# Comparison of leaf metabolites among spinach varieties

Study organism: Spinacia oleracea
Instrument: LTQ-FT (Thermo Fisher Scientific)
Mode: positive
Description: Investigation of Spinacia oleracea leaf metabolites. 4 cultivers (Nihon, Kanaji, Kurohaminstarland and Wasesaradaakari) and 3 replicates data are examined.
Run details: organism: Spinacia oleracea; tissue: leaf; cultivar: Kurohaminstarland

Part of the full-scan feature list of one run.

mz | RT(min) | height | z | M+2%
810.950 | 37.48 | 4.8e3 | - | -
266.228 | 37.54 | 5.2e3 | - | -
379.038 | 37.57 | 2.6e4 | - | -
810.933 | 37.57 | 8.3e3 | - | -
778.537 | 37.57 | 5.9e3 | - | -
266.232 | 37.60 | 3.2e4 | - | -
143.118 | 37.60 | 7.4e3 | - | -
394.319 | 37.63 | 1.0e4 | - | -
391.284 | 37.63 | 7.0e3 | - | -
591.498 | 37.63 | 6.7e3 | - | -
810.900 | 37.66 | 2.2e4 | - | -
1495.712 | 37.66 | 1.4e4 | - | -
379.038 | 37.69 | 3.0e4 | - | -
518.309 | 37.69 | 1.3e4 | - | -
518.331 | 37.69 | 1.3e4 | - | -
741.525 | 37.72 | 3.5e4 | 1 | -
188.019 | 37.72 | 9.8e3 | - | -
235.165 | 37.72 | 8.7e3 | - | -
811.379 | 37.72 | 7.6e3 | - | -
756.549 | 37.72 | 5.4e3 | - | -
253.086 | 37.75 | 5.2e4 | - | -
224.185 | 37.75 | 1.2e4 | - | -
742.538 | 37.75 | 9.6e3 | - | -
392.286 | 37.78 | 6.8e3 | - | -
714.550 | 37.81 | 6.8e3 | - | -
249.206 | 37.84 | 1.6e4 | - | -
392.293 | 37.88 | 1.0e4 | - | -
540.600 | 37.91 | 9.7e3 | - | -
779.540 | 37.91 | 6.0e3 | - | -
469.353 | 37.94 | 5.4e4 | 1 | -
377.041 | 37.94 | 3.8e4 | - | -
609.264 | 37.97 | 1.4e4 | 1 | -
394.323 | 38.00 | 1.2e4 | - | -
623.276 | 38.00 | 8.0e3 | - | -
608.266 | 38.00 | 5.4e3 | - | -
1103.701 | 38.03 | 7.9e3 | - | -
361.091 | 38.03 | 7.4e3 | - | -
198.185 | 38.03 | 5.8e3 | - | -
266.232 | 38.06 | 3.1e4 | - | -
610.211 | 38.06 | 1.0e4 | - | -
